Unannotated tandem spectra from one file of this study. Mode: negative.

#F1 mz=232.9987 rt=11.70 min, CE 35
96.9694 / 100
109.0399 / 35
137.0374 / 22
150.0704 / 35
153.0339 / 999
153.0701 / 22
154.0374 / 66
189.0044 / 503
190.0082 / 26

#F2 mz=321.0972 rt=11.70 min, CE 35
209.1031 / 85
241.1323 / 999
242.1359 / 102
276.9243 / 22

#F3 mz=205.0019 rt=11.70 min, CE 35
118.0419 / 71
125.0371 / 999
126.0406 / 45
167.0194 / 27
174.9902 / 86
177.9900 / 75
189.9786 / 32

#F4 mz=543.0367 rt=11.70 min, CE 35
165.0424 / 50
180.0659 / 75
260.0229 / 999
261.0262 / 60

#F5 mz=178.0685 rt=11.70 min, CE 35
134.0810 / 999

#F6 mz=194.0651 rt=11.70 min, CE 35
100.0145 / 25
137.0385 / 24
150.0711 / 999
151.0748 / 30

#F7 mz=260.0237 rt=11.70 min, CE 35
180.0019 / 999

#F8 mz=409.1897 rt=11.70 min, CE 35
157.0259 / 267
175.0382 / 306
193.0505 / 176
238.0129 / 192
260.0451 / 214
308.0801 / 168
321.1130 / 97
333.1658 / 252
334.0615 / 146
347.0941 / 128
349.1623 / 999
350.1658 / 138
365.0762 / 137
365.1061 / 712
373.1650 / 102
391.0877 / 222
391.1766 / 876
392.1802 / 97

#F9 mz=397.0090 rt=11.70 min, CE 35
220.9763 / 156
221.0811 / 21
234.9918 / 32
246.9922 / 239
248.9714 / 63
257.9467 / 27
289.0026 / 280
290.0058 / 21
290.9817 / 93
292.9979 / 26
307.0130 / 75
332.9928 / 24
336.9876 / 39
348.9871 / 24
350.0519 / 30
351.0029 / 999
352.0066 / 95
378.0459 / 41

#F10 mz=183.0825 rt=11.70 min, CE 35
99.0167 / 23
111.0542 / 92
121.0760 / 54
139.0882 / 999
140.0917 / 44
164.0496 / 27
165.0700 / 485
166.0734 / 27
167.0625 / 64

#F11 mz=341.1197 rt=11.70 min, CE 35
95.0219 / 45
113.0343 / 719
114.0375 / 30
165.0343 / 35
165.0706 / 999
166.0740 / 85
175.0406 / 477
176.0439 / 23
193.0531 / 51
204.9999 / 94
221.0998 / 29
253.0753 / 45
296.9935 / 22
298.1732 / 25
314.0119 / 46
323.0829 / 32
323.1433 / 21
327.1090 / 25

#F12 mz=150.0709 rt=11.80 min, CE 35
93.0059 / 999
120.9595 / 27
121.1174 / 27

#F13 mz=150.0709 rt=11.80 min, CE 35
93.0007 / 999
120.9941 / 26
121.0274 / 24

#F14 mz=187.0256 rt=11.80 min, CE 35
79.9657 / 845
80.9735 / 513
107.0611 / 999
125.1098 / 600
143.0853 / 92
144.0600 / 432
169.0673 / 61
169.9869 / 108
176.0203 / 75

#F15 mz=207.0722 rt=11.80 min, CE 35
83.0224 / 28
101.0346 / 34
105.0666 / 89
118.0417 / 35
125.0372 / 154
126.0405 / 67
145.9456 / 109
150.0711 / 46
161.0618 / 999
162.0650 / 47
163.0929 / 83
163.8632 / 34
164.0883 / 190
165.0832 / 39
167.0195 / 129
177.9782 / 30
179.0203 / 48
189.0744 / 49

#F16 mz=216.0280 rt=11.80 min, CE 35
172.0487 / 197
197.9346 / 999

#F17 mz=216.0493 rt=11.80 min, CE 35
171.9916 / 220
197.9832 / 999
198.9684 / 81

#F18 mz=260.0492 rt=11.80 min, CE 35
180.0076 / 999
180.9698 / 26
181.0086 / 27

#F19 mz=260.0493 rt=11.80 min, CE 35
180.0898 / 999
180.9619 / 29
181.0241 / 29

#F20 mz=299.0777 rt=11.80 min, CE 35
85.0280 / 124
95.0121 / 311
96.9582 / 109
113.0302 / 113
123.0426 / 499
124.0048 / 185
125.8705 / 173
175.0206 / 999
183.8742 / 296
183.8848 / 149
198.9866 / 264
198.9984 / 135
219.0605 / 541
219.0740 / 292
220.0556 / 108
231.8474 / 147
263.7875 / 214
263.8055 / 119

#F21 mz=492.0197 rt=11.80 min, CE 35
200.9447 / 999
212.9447 / 496
214.9241 / 460
254.9552 / 112
270.9230 / 238
294.9735 / 360
296.9495 / 140
315.9871 / 391
316.9559 / 619
393.0797 / 286
394.7735 / 192
395.0322 / 308
411.2137 / 143
412.0618 / 183
431.9973 / 268
446.1338 / 499
447.0088 / 265
472.0133 / 283

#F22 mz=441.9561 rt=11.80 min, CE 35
160.8417 / 275
175.0242 / 37
193.0351 / 32
212.0019 / 72
222.9001 / 63
224.8791 / 25
245.0122 / 32
247.8382 / 50
265.1073 / 82
303.8827 / 29
361.9890 / 130
370.0020 / 53
381.9611 / 31
396.0014 / 26
398.0199 / 41
403.9399 / 30
405.9787 / 999
406.9821 / 111

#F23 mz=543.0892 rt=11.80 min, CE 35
180.0636 / 77
259.9949 / 999
260.9738 / 81

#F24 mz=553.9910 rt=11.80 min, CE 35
212.0020 / 97
325.9035 / 147
331.9525 / 203
332.9213 / 137
356.9443 / 236
377.9574 / 655
378.9266 / 139
379.1029 / 185
412.7600 / 356
432.1236 / 84
434.9915 / 152
447.9638 / 112
473.1875 / 109
486.0023 / 999
487.0063 / 121
507.9841 / 772
508.0448 / 438
536.2730 / 146

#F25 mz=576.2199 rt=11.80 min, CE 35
194.0602 / 233
198.0322 / 74
216.0443 / 999
217.0479 / 69
274.0086 / 24
351.9717 / 37
359.1645 / 137
360.1000 / 277
392.0926 / 521
393.0955 / 47
400.1711 / 581
401.1744 / 72
489.0149 / 27
530.1453 / 22
533.0098 / 30
558.1753 / 39

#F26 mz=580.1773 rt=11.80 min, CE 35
252.0779 / 78
373.1568 / 54
385.1074 / 51
386.1137 / 56
403.1183 / 139
404.1420 / 85
417.1504 / 108
448.1952 / 58
461.1441 / 250
462.1470 / 52
479.1563 / 126
492.1891 / 160
505.1379 / 999
506.1411 / 198
518.1716 / 79
536.1829 / 567
537.1864 / 118
562.1669 / 177

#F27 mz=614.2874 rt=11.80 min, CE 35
493.1402 / 999
494.1487 / 251

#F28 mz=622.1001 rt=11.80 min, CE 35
427.0178 / 999
427.9608 / 32
427.9914 / 38

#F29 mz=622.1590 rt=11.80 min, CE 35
427.0022 / 999
427.9974 / 180

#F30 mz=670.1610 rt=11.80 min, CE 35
260.0509 / 92
387.1222 / 632
388.1259 / 98
409.1060 / 999
410.1096 / 139
431.0899 / 64
453.0672 / 34
489.0700 / 283
490.0734 / 43
